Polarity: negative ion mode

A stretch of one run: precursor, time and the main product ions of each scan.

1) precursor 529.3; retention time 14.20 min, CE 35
{"mz": [365.3, 407.2, 460.7, 366.3, 408.3, 470.7, 461.8, 481.7, 462.9, 347.9, 511.4, 482.9, 367.3, 391.2], "ab": [100, 56, 23, 19, 11, 5, 4, 4, 4, 4, 3, 3, 3, 3]}

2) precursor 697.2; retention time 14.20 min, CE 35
{"mz": [651.2, 348.0, 593.0, 599.3, 650.5, 652.5, 653.1, 640.6, 600.3, 638.6, 601.6, 460.0, 654.3, 533.3], "ab": [100, 14, 11, 11, 9, 5, 5, 4, 4, 4, 4, 4, 3, 3]}

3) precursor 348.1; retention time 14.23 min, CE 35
{"mz": [303.9, 207.0, 290.8, 305.1, 208.1, 278.9], "ab": [100, 96, 27, 6, 4, 2]}

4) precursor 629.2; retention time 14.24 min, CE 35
{"mz": [514.1, 513.1, 515.1, 611.0, 393.2, 509.1, 612.1, 243.0, 359.0, 467.0, 287.1, 496.2, 495.0, 465.0], "ab": [100, 40, 23, 20, 6, 5, 5, 3, 3, 3, 2, 2, 2, 2]}

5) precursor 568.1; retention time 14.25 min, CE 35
{"mz": [347.8, 304.1, 207.0, 521.9, 508.5, 522.9, 529.3, 500.5, 520.8, 348.8, 549.6, 484.8, 483.8, 520.0], "ab": [100, 18, 16, 15, 8, 7, 6, 6, 6, 5, 4, 3, 3, 3]}

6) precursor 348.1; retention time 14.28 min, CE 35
{"mz": [304.0, 207.0, 290.9, 305.1, 208.1, 278.9, 302.9, 280.8, 321.0], "ab": [100, 98, 31, 7, 5, 2, 2, 1, 1]}

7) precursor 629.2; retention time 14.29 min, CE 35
{"mz": [514.1, 513.1, 611.1, 515.2, 612.1, 470.0, 509.0, 393.1, 495.2, 467.1, 582.2, 243.0, 231.1, 468.1], "ab": [100, 45, 21, 15, 7, 5, 4, 4, 4, 3, 3, 3, 3, 3]}

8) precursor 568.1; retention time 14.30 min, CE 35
{"mz": [347.8, 304.0, 207.1, 521.8, 498.7, 348.8, 521.1, 415.9, 500.9, 218.9, 481.8, 456.9, 484.5, 406.1], "ab": [100, 26, 25, 24, 9, 8, 7, 5, 5, 4, 4, 3, 3, 3]}

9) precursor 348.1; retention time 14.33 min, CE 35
{"mz": [304.0, 207.0, 290.9, 305.1, 208.1, 279.0, 303.1], "ab": [100, 94, 26, 6, 4, 3, 2]}

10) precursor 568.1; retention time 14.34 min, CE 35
{"mz": [347.9, 304.1, 207.0, 521.0, 521.8, 522.6, 500.3, 218.6, 524.7, 498.5, 484.0, 416.8, 467.2, 349.0], "ab": [100, 18, 18, 12, 9, 8, 6, 5, 4, 4, 4, 4, 3, 3]}

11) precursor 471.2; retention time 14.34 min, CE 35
{"mz": [424.9, 426.0, 340.9, 322.8], "ab": [100, 15, 1, 1]}

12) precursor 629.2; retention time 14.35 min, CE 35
{"mz": [514.0, 513.0, 515.2, 611.1, 583.5, 581.8, 582.7, 559.7, 394.2, 567.4, 561.5, 612.5, 492.2, 545.3], "ab": [100, 23, 17, 15, 6, 6, 6, 5, 5, 4, 3, 3, 3, 3]}

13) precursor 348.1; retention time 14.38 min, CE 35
{"mz": [207.0, 303.9, 290.9, 305.1, 208.0, 278.8, 320.9, 280.8], "ab": [100, 98, 29, 5, 4, 3, 1, 1]}

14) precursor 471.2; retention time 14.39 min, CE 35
{"mz": [425.0, 426.1, 402.9, 341.0, 380.1, 283.0, 322.8, 384.9, 427.7, 412.9, 366.6, 381.0, 388.2], "ab": [100, 12, 6, 3, 2, 2, 1, 1, 1, 1, 1, 1, 1]}

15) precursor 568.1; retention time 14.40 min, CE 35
{"mz": [347.9, 206.9, 304.1, 521.0, 521.7, 522.7, 218.9, 483.5, 500.1, 549.3, 498.7, 349.0, 510.8, 550.8], "ab": [100, 18, 14, 13, 13, 7, 6, 6, 6, 4, 4, 4, 4, 4]}

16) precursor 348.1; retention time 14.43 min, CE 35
{"mz": [206.9, 304.0, 290.9, 305.1, 207.9, 303.1, 278.9, 321.0], "ab": [100, 97, 25, 9, 4, 3, 3, 1]}

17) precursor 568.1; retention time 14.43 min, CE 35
{"mz": [347.8, 207.0, 521.8, 304.0, 520.9, 483.8, 219.0, 500.6, 498.8, 484.6, 482.2, 415.9, 508.8, 414.8], "ab": [100, 22, 21, 13, 10, 7, 6, 6, 5, 4, 4, 4, 4, 3]}

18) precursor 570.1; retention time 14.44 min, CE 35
{"mz": [347.8, 348.8, 304.1, 207.0, 523.6, 502.7, 349.9, 522.7, 510.6, 525.0, 218.9, 500.9, 434.9, 486.6], "ab": [100, 40, 25, 22, 22, 17, 15, 10, 10, 6, 6, 5, 5, 5]}

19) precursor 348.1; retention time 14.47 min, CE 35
{"mz": [304.0, 207.0, 290.8, 305.1, 208.1, 278.9, 321.0], "ab": [100, 97, 29, 6, 4, 3, 2]}

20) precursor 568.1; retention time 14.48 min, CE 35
{"mz": [347.8, 521.9, 207.1, 304.1, 218.8, 484.8, 520.9, 500.2, 498.8, 430.7, 348.6, 522.9, 490.6, 509.0], "ab": [100, 24, 19, 16, 9, 8, 7, 6, 6, 5, 4, 4, 4, 4]}

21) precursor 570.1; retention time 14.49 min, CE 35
{"mz": [347.7, 348.8, 304.0, 500.9, 484.8, 524.7, 523.8, 207.1, 416.6, 522.6, 550.3, 511.1, 501.9, 502.5], "ab": [100, 56, 23, 12, 12, 11, 11, 10, 10, 9, 8, 7, 7, 5]}

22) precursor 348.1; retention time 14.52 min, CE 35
{"mz": [304.0, 207.0, 290.8, 305.1, 208.0, 278.8, 302.7], "ab": [100, 98, 28, 5, 5, 3, 1]}

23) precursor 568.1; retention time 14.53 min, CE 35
{"mz": [347.9, 207.0, 304.1, 521.8, 219.1, 520.8, 484.8, 522.9, 348.8, 519.8, 483.6, 482.7, 501.1, 415.8], "ab": [100, 42, 26, 21, 9, 9, 8, 7, 6, 6, 4, 4, 4, 4]}

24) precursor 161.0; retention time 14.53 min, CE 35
{"mz": [161.0, 125.0, 131.1, 142.9, 113.0, 115.9, 117.0, 85.1, 88.9, 80.9, 92.8, 101.2, 133.1, 145.0], "ab": [100, 58, 34, 15, 11, 9, 8, 7, 6, 5, 5, 5, 3, 3]}

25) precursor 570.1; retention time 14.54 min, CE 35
{"mz": [347.8, 348.9, 502.9, 304.0, 207.1, 522.9, 349.9, 523.8, 484.8, 305.2, 500.7, 432.9, 221.0, 208.0], "ab": [100, 30, 22, 20, 19, 17, 14, 13, 9, 8, 8, 8, 6, 6]}

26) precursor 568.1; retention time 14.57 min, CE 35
{"mz": [347.8, 303.9, 207.0, 521.8, 522.8, 520.9, 348.9, 219.0, 416.2, 499.6, 498.0, 501.0, 547.7, 509.0], "ab": [100, 18, 18, 17, 10, 8, 7, 6, 6, 5, 4, 3, 3, 3]}

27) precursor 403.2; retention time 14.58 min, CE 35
{"mz": [179.1, 161.1, 385.1, 149.0, 334.8, 356.9, 180.0, 359.0, 143.1, 360.0, 241.4, 162.1, 386.2, 345.0], "ab": [100, 69, 19, 19, 18, 16, 12, 10, 9, 8, 8, 5, 5, 5]}

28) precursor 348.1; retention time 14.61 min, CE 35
{"mz": [304.0, 207.0, 290.8, 305.0, 208.1, 278.9], "ab": [100, 95, 27, 8, 5, 2]}

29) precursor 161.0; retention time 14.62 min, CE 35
{"mz": [161.0, 125.0, 131.0, 112.8, 143.0, 133.0, 100.8, 96.9, 116.9, 125.8, 84.9, 115.1, 59.0, 146.8], "ab": [100, 55, 29, 20, 18, 8, 6, 6, 6, 4, 4, 3, 3, 2]}

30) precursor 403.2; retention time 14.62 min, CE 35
{"mz": [179.1, 161.0, 385.1, 149.1, 143.1, 180.0, 334.8, 241.0, 357.3, 335.8, 334.1, 360.1, 162.1, 386.1], "ab": [100, 65, 24, 16, 9, 8, 8, 6, 6, 6, 5, 5, 5, 5]}

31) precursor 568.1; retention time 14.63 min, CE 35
{"mz": [347.9, 304.0, 521.7, 207.0, 522.8, 484.0, 416.8, 549.2, 218.9, 521.0, 520.3, 523.9, 500.4, 510.9], "ab": [100, 15, 15, 10, 8, 5, 5, 5, 5, 5, 4, 4, 4, 4]}

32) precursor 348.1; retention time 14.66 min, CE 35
{"mz": [206.9, 304.0, 290.9, 305.1, 208.0, 278.9, 320.9], "ab": [100, 92, 27, 8, 3, 2, 1]}

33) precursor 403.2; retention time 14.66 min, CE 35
{"mz": [179.0, 161.1, 385.1, 149.0, 180.1, 143.0, 335.0, 241.1, 162.1, 356.9, 386.1, 123.1, 344.8, 242.1], "ab": [100, 70, 29, 17, 13, 10, 6, 6, 5, 5, 5, 3, 3, 3]}

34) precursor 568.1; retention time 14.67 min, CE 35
{"mz": [347.8, 304.0, 521.8, 207.0, 523.1, 520.8, 549.0, 323.0, 501.2, 349.2, 382.9, 416.2, 499.8, 482.5], "ab": [100, 22, 13, 11, 10, 9, 5, 4, 4, 3, 3, 3, 3, 3]}

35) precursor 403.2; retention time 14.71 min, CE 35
{"mz": [179.0, 161.1, 385.0, 149.1, 180.1, 162.1, 386.1, 143.0, 356.9, 334.8, 197.1, 222.9, 333.8, 371.1], "ab": [100, 60, 32, 19, 12, 7, 7, 6, 5, 4, 4, 3, 3, 3]}

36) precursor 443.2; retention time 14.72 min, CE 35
{"mz": [221.0, 347.9, 396.4, 219.0, 353.0, 222.1, 223.0, 374.8, 397.4, 373.2, 306.0, 220.1, 288.9, 374.0], "ab": [100, 41, 35, 30, 28, 20, 17, 17, 17, 14, 14, 12, 10, 10]}

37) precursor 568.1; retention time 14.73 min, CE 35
{"mz": [347.9, 521.9, 207.1, 304.0, 522.8, 520.7, 501.1, 550.9, 219.0, 510.9, 499.0, 482.5, 432.7, 483.9], "ab": [100, 19, 16, 14, 8, 8, 5, 5, 5, 5, 5, 5, 3, 3]}

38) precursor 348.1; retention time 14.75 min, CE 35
{"mz": [304.0, 207.0, 290.9, 305.0, 208.1, 278.9, 280.9, 320.8], "ab": [100, 91, 26, 6, 3, 3, 1, 1]}

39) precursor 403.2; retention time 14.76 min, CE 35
{"mz": [179.0, 161.1, 385.1, 149.1, 356.9, 180.2, 359.0, 241.1, 223.1, 241.9, 143.1, 385.9, 359.9, 161.9], "ab": [100, 57, 33, 13, 11, 11, 9, 6, 6, 5, 5, 4, 3, 3]}

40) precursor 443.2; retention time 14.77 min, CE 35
{"mz": [220.9, 218.9, 348.0, 396.4, 223.0, 397.1, 219.8, 353.0, 221.9, 373.1, 397.9, 374.1, 374.9, 306.3], "ab": [100, 43, 33, 27, 24, 24, 22, 20, 20, 18, 16, 13, 13, 10]}

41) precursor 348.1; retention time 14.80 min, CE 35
{"mz": [304.0, 207.0, 290.9, 305.0, 208.1, 278.9], "ab": [100, 94, 28, 6, 4, 3]}

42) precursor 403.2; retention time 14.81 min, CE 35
{"mz": [179.0, 161.0, 385.1, 334.8, 222.9, 357.0, 149.0, 180.2, 386.1, 336.0, 241.1, 143.0, 359.8, 355.8], "ab": [100, 47, 39, 19, 15, 11, 11, 8, 8, 6, 6, 6, 5, 5]}

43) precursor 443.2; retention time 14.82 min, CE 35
{"mz": [220.8, 218.9, 347.8, 222.9, 396.2, 374.9, 221.8, 372.9, 386.9, 374.0, 306.9, 162.8, 161.1, 286.8], "ab": [100, 33, 27, 21, 21, 20, 19, 14, 14, 13, 13, 12, 11, 10]}

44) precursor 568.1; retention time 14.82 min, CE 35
{"mz": [347.8, 207.0, 304.0, 521.9, 218.9, 522.9, 416.0, 483.9, 498.9, 548.9, 501.0, 508.9, 531.1, 520.8], "ab": [100, 22, 15, 11, 6, 6, 6, 6, 5, 5, 4, 4, 4, 4]}

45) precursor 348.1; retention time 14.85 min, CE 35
{"mz": [304.0, 207.0, 290.9, 304.9, 208.1, 278.9, 320.9], "ab": [100, 95, 27, 6, 4, 3, 1]}

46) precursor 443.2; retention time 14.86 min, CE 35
{"mz": [220.9, 218.9, 222.9, 221.8, 289.0, 374.8, 220.1, 353.1, 374.0, 347.9, 359.4, 426.8, 398.7, 396.8], "ab": [100, 56, 36, 31, 27, 26, 25, 23, 19, 16, 16, 16, 16, 15]}

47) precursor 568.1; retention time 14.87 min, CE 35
{"mz": [347.9, 207.1, 304.1, 520.6, 521.7, 522.8, 500.9, 482.7, 500.0, 440.4, 550.0, 349.0, 498.8, 324.7], "ab": [100, 24, 17, 15, 14, 13, 8, 6, 5, 4, 4, 3, 3, 3]}

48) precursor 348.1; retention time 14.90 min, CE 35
{"mz": [304.0, 206.9, 290.9, 305.1, 208.1, 278.9, 281.1, 302.7], "ab": [100, 100, 24, 8, 5, 3, 1, 1]}

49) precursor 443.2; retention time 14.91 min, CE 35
{"mz": [220.9, 218.9, 397.8, 222.0, 223.0, 219.9, 400.1, 359.4, 374.7, 347.5, 288.9, 353.1, 348.2, 397.0], "ab": [100, 28, 27, 26, 24, 18, 14, 12, 12, 11, 11, 11, 9, 7]}

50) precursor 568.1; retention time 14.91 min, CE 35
{"mz": [347.7, 521.8, 207.0, 304.1, 500.7, 498.5, 483.9, 218.9, 548.8, 520.8, 484.8, 348.8, 477.0, 432.7], "ab": [100, 17, 16, 14, 7, 7, 7, 6, 5, 5, 4, 4, 4, 3]}

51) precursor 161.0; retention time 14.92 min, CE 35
{"mz": [161.0, 124.9, 131.0, 113.0, 101.0, 89.0, 115.9, 115.0, 116.8, 126.0, 143.1, 118.1, 71.0, 129.0], "ab": [100, 35, 25, 22, 13, 12, 8, 7, 7, 6, 5, 3, 3, 2]}

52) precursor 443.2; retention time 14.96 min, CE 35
{"mz": [220.9, 218.7, 221.9, 396.5, 222.9, 352.9, 374.9, 398.9, 358.9, 220.1, 348.0, 289.0, 161.1, 397.4], "ab": [100, 33, 30, 22, 22, 22, 21, 18, 17, 17, 15, 12, 12, 12]}

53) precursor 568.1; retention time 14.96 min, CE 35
{"mz": [348.0, 206.9, 304.0, 347.4, 521.8, 522.7, 520.8, 500.8, 498.8, 416.8, 219.0, 483.0, 433.1, 349.1], "ab": [100, 23, 17, 14, 13, 11, 8, 8, 5, 5, 4, 3, 2, 2]}

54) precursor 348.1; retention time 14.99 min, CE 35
{"mz": [304.0, 207.0, 290.9, 305.1, 208.1, 278.9, 300.9], "ab": [100, 92, 28, 6, 3, 3, 1]}

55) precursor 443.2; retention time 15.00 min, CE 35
{"mz": [220.9, 398.9, 222.0, 218.9, 223.0, 348.0, 400.2, 163.0, 398.1, 160.9, 289.0, 280.9, 387.1, 219.8], "ab": [100, 37, 35, 34, 25, 23, 22, 16, 13, 13, 13, 13, 13, 12]}

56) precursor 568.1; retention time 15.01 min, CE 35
{"mz": [347.8, 207.0, 521.7, 520.8, 304.0, 522.7, 501.0, 499.1, 219.0, 484.0, 416.2, 348.7, 345.2, 323.1], "ab": [100, 29, 24, 17, 15, 11, 6, 5, 5, 4, 3, 3, 3, 3]}

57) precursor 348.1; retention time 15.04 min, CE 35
{"mz": [304.0, 207.0, 290.9, 305.1, 278.9, 208.1, 303.1, 280.9], "ab": [100, 95, 26, 6, 4, 4, 3, 1]}

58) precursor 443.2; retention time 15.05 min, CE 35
{"mz": [221.0, 399.0, 347.9, 219.0, 223.0, 397.2, 289.0, 220.1, 237.0, 306.0, 376.1, 373.8, 161.1, 222.1], "ab": [100, 31, 27, 27, 18, 18, 17, 16, 14, 12, 12, 12, 9, 8]}

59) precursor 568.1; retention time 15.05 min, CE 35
{"mz": [347.9, 521.8, 304.1, 207.0, 522.7, 520.9, 348.9, 501.2, 550.2, 322.9, 432.8, 323.8, 548.9, 498.7], "ab": [100, 19, 14, 11, 11, 9, 5, 4, 4, 4, 3, 3, 3, 3]}

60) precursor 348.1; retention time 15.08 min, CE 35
{"mz": [304.0, 206.9, 290.9, 305.0, 208.0, 279.0], "ab": [100, 98, 27, 6, 4, 3]}
